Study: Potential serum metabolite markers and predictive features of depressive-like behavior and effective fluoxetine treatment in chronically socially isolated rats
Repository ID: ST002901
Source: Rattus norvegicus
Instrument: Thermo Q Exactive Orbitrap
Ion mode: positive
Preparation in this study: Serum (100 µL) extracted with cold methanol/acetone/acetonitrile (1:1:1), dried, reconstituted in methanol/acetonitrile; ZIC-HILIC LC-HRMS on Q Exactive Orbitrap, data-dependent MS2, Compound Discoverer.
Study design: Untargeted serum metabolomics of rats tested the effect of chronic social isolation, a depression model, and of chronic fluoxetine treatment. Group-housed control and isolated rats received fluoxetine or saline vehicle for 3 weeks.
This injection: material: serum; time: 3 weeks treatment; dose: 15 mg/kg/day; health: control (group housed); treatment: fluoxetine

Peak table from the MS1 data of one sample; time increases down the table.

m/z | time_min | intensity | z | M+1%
352.320 | 13.55 | 3.5e4 | - | -
247.139 | 13.55 | 3.0e4 | - | -
545.342 | 13.55 | 2.8e4 | - | -
406.328 | 13.55 | 2.4e4 | - | -
210.057 | 13.55 | 2.4e4 | - | -
254.093 | 13.55 | 2.3e4 | - | -
212.095 | 13.55 | 2.2e4 | - | -
384.346 | 13.55 | 2.1e4 | - | -
62.043 | 13.55 | 2.0e4 | - | -
139.123 | 13.55 | 1.8e4 | - | -
474.255 | 13.60 | 8.8e4 | - | -
726.849 | 13.60 | 4.9e4 | - | -
86.023 | 13.60 | 3.7e4 | - | -
780.548 | 13.60 | 3.1e4 | - | -
870.405 | 13.66 | 2.6e5 | 2 | 99
246.108 | 13.66 | 4.7e4 | - | -
274.175 | 13.66 | 4.2e4 | - | -
123.080 | 13.66 | 3.5e4 | - | -
777.374 | 13.72 | 1.0e6 | 2 | 78
260.052 | 13.72 | 1.2e5 | - | -
227.175 | 13.72 | 7.4e4 | - | -
219.097 | 13.72 | 3.2e4 | - | -
100.072 | 13.72 | 2.9e4 | - | -
413.265 | 13.72 | 2.0e4 | - | -
84.081 | 13.77 | 6.7e5 | - | -
182.092 | 13.77 | 3.4e5 | 1 | 9
238.089 | 13.77 | 7.6e4 | - | -
305.124 | 13.83 | 6.7e4 | - | -
130.061 | 13.83 | 2.4e4 | - | -
156.077 | 13.83 | 2.4e4 | - | -
128.082 | 13.83 | 2.3e4 | - | -
83.058 | 13.88 | 5.5e5 | - | -
60.045 | 13.88 | 2.5e5 | - | -
187.144 | 13.88 | 2.2e5 | - | -
226.012 | 13.88 | 5.4e4 | - | -
149.071 | 13.88 | 2.8e4 | - | -
238.027 | 13.88 | 2.4e4 | - | -
165.102 | 13.88 | 2.3e4 | - | -
216.084 | 13.88 | 2.2e4 | - | -
108.057 | 13.88 | 2.0e4 | - | -
